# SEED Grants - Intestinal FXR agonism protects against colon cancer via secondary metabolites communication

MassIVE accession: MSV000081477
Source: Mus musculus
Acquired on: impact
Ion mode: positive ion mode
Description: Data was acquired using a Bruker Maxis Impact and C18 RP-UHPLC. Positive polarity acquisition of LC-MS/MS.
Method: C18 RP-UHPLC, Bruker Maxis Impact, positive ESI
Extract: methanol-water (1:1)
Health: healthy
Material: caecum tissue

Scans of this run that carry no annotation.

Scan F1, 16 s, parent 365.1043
Main peaks (> 15 %):
203.0517, 363.0883, 365.1052
Other peaks (≤ 15 %):
114.0920, 130.0829, 137.0212, 152.0583, 182.0321, 186.0049, 204.0238

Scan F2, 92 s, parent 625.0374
Main peaks (> 15 %):
622.0290, 623.0323
Other peaks (≤ 15 %):
393.9714, 477.9911, 540.0054, 541.0108, 558.0157

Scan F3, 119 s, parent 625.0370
Main peaks (> 15 %):
622.0293, 623.0320
Other peaks (≤ 15 %):
477.9905, 540.0059, 558.0160

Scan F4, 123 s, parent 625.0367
Main peaks (> 15 %):
540.0052, 622.0287, 623.0323
Other peaks (≤ 15 %):
393.9692, 477.9908, 558.0183

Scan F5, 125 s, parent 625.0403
Main peaks (> 15 %):
622.0294, 623.0321
Other peaks (≤ 15 %):
477.9899, 540.0080, 541.0073, 558.0178

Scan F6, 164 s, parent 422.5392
Main peaks (> 15 %):
101.1406, 110.0723, 131.0039, 149.0179, 167.0215, 209.0905, 211.1566, 277.2041, 371.2537, 406.2928

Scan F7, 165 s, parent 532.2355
Main peaks (> 15 %):
308.1476, 326.1567, 532.2350
Other peaks (≤ 15 %):
229.0692, 309.1499, 327.1596

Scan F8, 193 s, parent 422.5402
Main peaks (> 15 %):
120.0787, 145.1000, 148.0582, 167.0141, 181.0962, 201.1299, 237.0462, 335.2397, 353.2505, 371.2580

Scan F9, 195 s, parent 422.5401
Main peaks (> 15 %):
87.0563, 149.0078, 167.0168, 177.0109, 184.1254, 211.1445, 331.9560, 391.9693, 393.9656, 413.9862

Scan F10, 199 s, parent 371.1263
Main peaks (> 15 %):
148.0746, 166.0878
Other peaks (≤ 15 %):
106.0645, 149.0109, 149.0775, 167.0911, 200.0359, 226.0710, 228.0310, 229.0334

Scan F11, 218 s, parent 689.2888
Main peaks (> 15 %):
343.1675, 344.1715, 469.2510, 470.2565, 564.1984, 591.3190, 622.0300, 689.2789
Other peaks (≤ 15 %):
464.2200, 466.2388

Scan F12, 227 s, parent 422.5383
Main peaks (> 15 %):
131.0000, 147.1137, 149.0113, 150.9413, 167.0226, 193.0868, 193.1194, 245.9199, 303.1967, 351.2261

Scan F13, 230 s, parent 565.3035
Main peaks (> 15 %):
343.1653, 344.1721, 345.1768, 565.2969
Other peaks (≤ 15 %):
285.1606, 368.2036, 385.0527, 441.2194, 468.2543, 469.2574

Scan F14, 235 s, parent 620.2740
Main peaks (> 15 %):
393.9705, 455.9892, 475.9972, 477.9904, 540.0062, 558.0174
Other peaks (≤ 15 %):
331.9540, 351.9594, 413.9753, 415.9702

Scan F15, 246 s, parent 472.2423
Main peaks (> 15 %):
180.1015, 183.1024, 347.1602
Other peaks (≤ 15 %):
168.0679, 181.1050, 182.0979, 184.1077, 303.1687

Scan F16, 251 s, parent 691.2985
Main peaks (> 15 %):
180.1017, 301.1577, 345.1816, 399.1228, 400.1206, 470.2659, 471.2688
Other peaks (≤ 15 %):
181.1028, 305.1842, 622.0258

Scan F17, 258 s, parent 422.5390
Main peaks (> 15 %):
145.1041, 149.0170, 157.1001, 173.1339, 200.1194, 211.1506, 257.1541, 285.1812, 323.2446, 387.2586

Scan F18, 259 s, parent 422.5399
Main peaks (> 15 %):
121.0996, 130.9988, 143.0866, 169.0984, 183.1226, 323.2377, 335.2333, 351.2337, 353.2462, 369.2372

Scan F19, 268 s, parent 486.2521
Main peaks (> 15 %):
197.1185, 359.1613
Other peaks (≤ 15 %):
180.1022, 198.1195, 212.1589, 271.1434, 331.1643, 332.1685, 369.2426, 483.2254

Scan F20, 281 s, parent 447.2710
Main peaks (> 15 %):
431.2811, 447.2739
Other peaks (≤ 15 %):
107.0862, 177.0987, 203.1751, 282.2291, 366.9294, 387.2116, 429.2433, 445.2560

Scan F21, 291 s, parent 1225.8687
Main peaks (> 15 %):
355.2641, 356.2659, 373.2737, 374.2787
Other peaks (≤ 15 %):
337.2505, 391.2847, 818.5888

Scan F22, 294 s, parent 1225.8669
Main peaks (> 15 %):
355.2632, 356.2668, 373.2722, 374.2769, 431.2762
Other peaks (≤ 15 %):
138.0533, 337.2569, 391.2811, 392.2847

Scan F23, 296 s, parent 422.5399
Main peaks (> 15 %):
131.0014, 167.0258, 199.1472, 213.1594, 223.0434, 279.1681, 335.2359, 353.2489, 371.2570, 393.9721

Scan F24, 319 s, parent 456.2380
Main peaks (> 15 %):
183.1026
Other peaks (≤ 15 %):
182.0957, 184.1054

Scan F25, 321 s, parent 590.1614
Main peaks (> 15 %):
180.1019, 303.1707, 531.1464, 532.1519, 590.1575
Other peaks (≤ 15 %):
124.0768, 343.1698, 344.1737, 468.2466, 529.1536

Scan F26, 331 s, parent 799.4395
Main peaks (> 15 %):
409.1615, 410.1658, 413.2655
Other peaks (≤ 15 %):
373.2739, 391.2882, 411.1695, 411.2505, 414.2646

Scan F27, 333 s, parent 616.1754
Main peaks (> 15 %):
557.1626, 616.1752
Other peaks (≤ 15 %):
447.2428, 523.2957, 541.2996, 543.1415, 555.1749, 558.1616, 559.1737, 614.1813

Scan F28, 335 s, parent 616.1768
Main peaks (> 15 %):
557.1629, 558.1684, 616.1754
Other peaks (≤ 15 %):
498.1460, 523.2898, 524.2915, 543.1474, 555.1711, 559.1706, 614.1796

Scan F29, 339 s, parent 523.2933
Main peaks (> 15 %):
132.1011, 413.2632, 429.2244, 449.2586, 523.2895
Other peaks (≤ 15 %):
140.0698, 147.1148, 309.2638, 431.2528, 465.2535

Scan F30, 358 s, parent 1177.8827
Main peaks (> 15 %):
357.2782, 358.2814, 375.2888
Other peaks (≤ 15 %):
339.2676, 785.5906, 786.5938

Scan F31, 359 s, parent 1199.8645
Main peaks (> 15 %):
415.2813, 416.2847, 433.2919, 807.5720
Other peaks (≤ 15 %):
413.2661, 434.2957, 808.5756

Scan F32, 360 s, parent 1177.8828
Main peaks (> 15 %):
357.2784, 358.2819
Other peaks (≤ 15 %):
339.2685, 375.2891, 785.5915, 786.5955

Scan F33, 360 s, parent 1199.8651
Main peaks (> 15 %):
413.2661, 415.2814, 416.2845, 433.2921
Other peaks (≤ 15 %):
414.2700, 434.2947, 807.5727, 808.5765

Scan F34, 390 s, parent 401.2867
Main peaks (> 15 %):
296.2947, 401.2872
Other peaks (≤ 15 %):
107.0864, 115.9644, 117.9625, 190.9862, 206.9684, 296.2567, 297.2982

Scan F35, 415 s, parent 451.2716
Main peaks (> 15 %):
397.2415, 398.2462, 415.2542, 416.2522, 433.2624, 451.2730
Other peaks (≤ 15 %):
216.9358, 341.1811, 434.2638, 435.3047

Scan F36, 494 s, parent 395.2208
Main peaks (> 15 %):
131.0008, 158.9966, 170.9963, 173.0108, 174.9888, 177.0028, 185.0125, 189.0056, 199.0265, 203.0208

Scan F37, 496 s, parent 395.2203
Main peaks (> 15 %):
148.9609, 153.0191, 170.9951, 173.0071, 174.9904, 176.9864, 177.0051, 185.0084, 189.0054, 199.0254

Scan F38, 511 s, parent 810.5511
Main peaks (> 15 %):
238.2517, 480.2711, 552.5375, 553.5409
Other peaks (≤ 15 %):
98.9838, 158.9632, 256.2657, 264.2744, 286.0710, 326.3035

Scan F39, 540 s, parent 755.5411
Main peaks (> 15 %):
115.0731, 117.0907, 445.2978, 447.2915, 503.3309, 506.3421, 563.3653, 621.4221, 679.4480, 737.4986

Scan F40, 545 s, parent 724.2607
Main peaks (> 15 %):
683.2335, 684.2395, 685.2289
Other peaks (≤ 15 %):
100.0436, 251.1229, 281.9483, 466.9005, 538.5084, 568.7534, 686.2336

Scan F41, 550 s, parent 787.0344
Main peaks (> 15 %):
331.2060, 524.5040, 787.0430
Other peaks (≤ 15 %):
175.1300, 184.0754, 291.2146, 389.2521, 505.3333, 563.3751, 679.4624

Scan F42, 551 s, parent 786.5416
Main peaks (> 15 %):
331.2085, 447.2904, 786.5396
Other peaks (≤ 15 %):
389.2691, 506.3414, 524.5009, 525.5021, 563.3723, 564.3872, 621.4221

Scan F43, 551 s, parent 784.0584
Main peaks (> 15 %):
233.1719, 312.2888, 389.2485, 445.2910, 447.2971, 505.3393, 524.5005, 525.5052, 621.4186, 737.4960

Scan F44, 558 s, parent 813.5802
Main peaks (> 15 %):
184.0700, 233.1745, 284.8105, 447.3064, 552.5378, 563.3658, 564.3707, 622.4285, 679.4556, 795.5430

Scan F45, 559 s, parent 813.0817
Main peaks (> 15 %):
117.0901, 157.1225, 175.1308, 233.1709, 447.2922, 505.3326, 552.5336, 553.5403, 563.3733, 795.5328

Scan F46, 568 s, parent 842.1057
Main peaks (> 15 %):
175.1338, 233.1756, 389.2437, 447.2930, 505.3412, 563.3788, 621.4222, 679.4648, 737.5045, 795.5431

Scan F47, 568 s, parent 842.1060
Main peaks (> 15 %):
117.0925, 233.1737, 331.2092, 389.2517, 505.3355, 563.3770, 564.3798, 621.4136, 679.4538, 795.5495

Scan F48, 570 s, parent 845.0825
Main peaks (> 15 %):
505.3368, 845.0829
Other peaks (≤ 15 %):
284.8106, 389.2490, 447.2911, 563.3749, 622.4246, 679.4650, 737.5058, 738.5052

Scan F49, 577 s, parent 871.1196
Main peaks (> 15 %):
284.8104, 447.2909, 505.3369, 563.3798, 621.4155, 622.4158, 679.4645, 737.5161, 738.5104, 795.5374

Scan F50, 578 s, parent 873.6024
Main peaks (> 15 %):
873.6017
Other peaks (≤ 15 %):
313.1932, 389.2564, 447.2942, 505.3337, 563.3735, 621.4268, 679.4601, 737.4962, 795.5328

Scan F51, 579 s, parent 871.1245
Main peaks (> 15 %):
117.0905, 175.1329, 233.1744, 389.2529, 447.2916, 505.3375, 563.3759, 621.4167, 679.4601, 795.5429

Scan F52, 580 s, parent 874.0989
Main peaks (> 15 %):
447.2935, 874.1003
Other peaks (≤ 15 %):
175.1349, 186.1227, 313.1976, 389.2523, 505.3336, 679.4677, 680.4731, 737.5040

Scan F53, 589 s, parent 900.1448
Main peaks (> 15 %):
157.1208, 175.1360, 389.2503, 447.2932, 505.3329, 563.3752, 622.4178, 679.4658, 737.5026, 795.5439

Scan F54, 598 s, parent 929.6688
Main peaks (> 15 %):
175.1292, 190.8984, 389.2553, 564.3851, 621.4168, 679.4586, 737.5106, 738.5067, 795.5458, 853.5782

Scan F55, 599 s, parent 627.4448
Main peaks (> 15 %):
117.0883, 380.2532, 389.2505, 447.2927, 467.3242, 487.3251, 505.3354, 563.3840, 621.4276, 624.0242

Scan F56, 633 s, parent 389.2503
Main peaks (> 15 %):
387.2375, 389.2523
Other peaks (≤ 15 %):
82.9423, 160.0344, 171.0341, 287.1458, 317.1479, 346.9963

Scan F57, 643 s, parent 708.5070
Main peaks (> 15 %):
495.2678, 551.3303, 552.3358, 607.3892, 608.3909, 663.4556, 664.4536, 706.1504, 706.4849, 706.8096

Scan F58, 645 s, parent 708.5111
Main peaks (> 15 %):
439.2038, 495.2669, 496.2713, 551.3297, 552.3289, 607.3903, 608.3951, 663.4558, 664.4550
Other peaks (≤ 15 %):
440.2087

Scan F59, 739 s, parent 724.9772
Main peaks (> 15 %):
683.9512, 701.9599, 703.9589, 711.9543
Other peaks (≤ 15 %):
582.0179, 681.9527, 702.9630, 704.9637, 713.9615, 724.9749

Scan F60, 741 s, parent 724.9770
Main peaks (> 15 %):
683.9534, 701.9617, 703.9595
Other peaks (≤ 15 %):
582.0228, 602.0209, 681.9517, 702.9621, 704.9573, 711.9518, 713.9587

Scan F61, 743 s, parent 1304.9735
Main peaks (> 15 %):
683.9523, 701.9610, 702.9605, 703.9590, 1304.9677
Other peaks (≤ 15 %):
685.9506, 704.9601, 711.9595, 713.9606
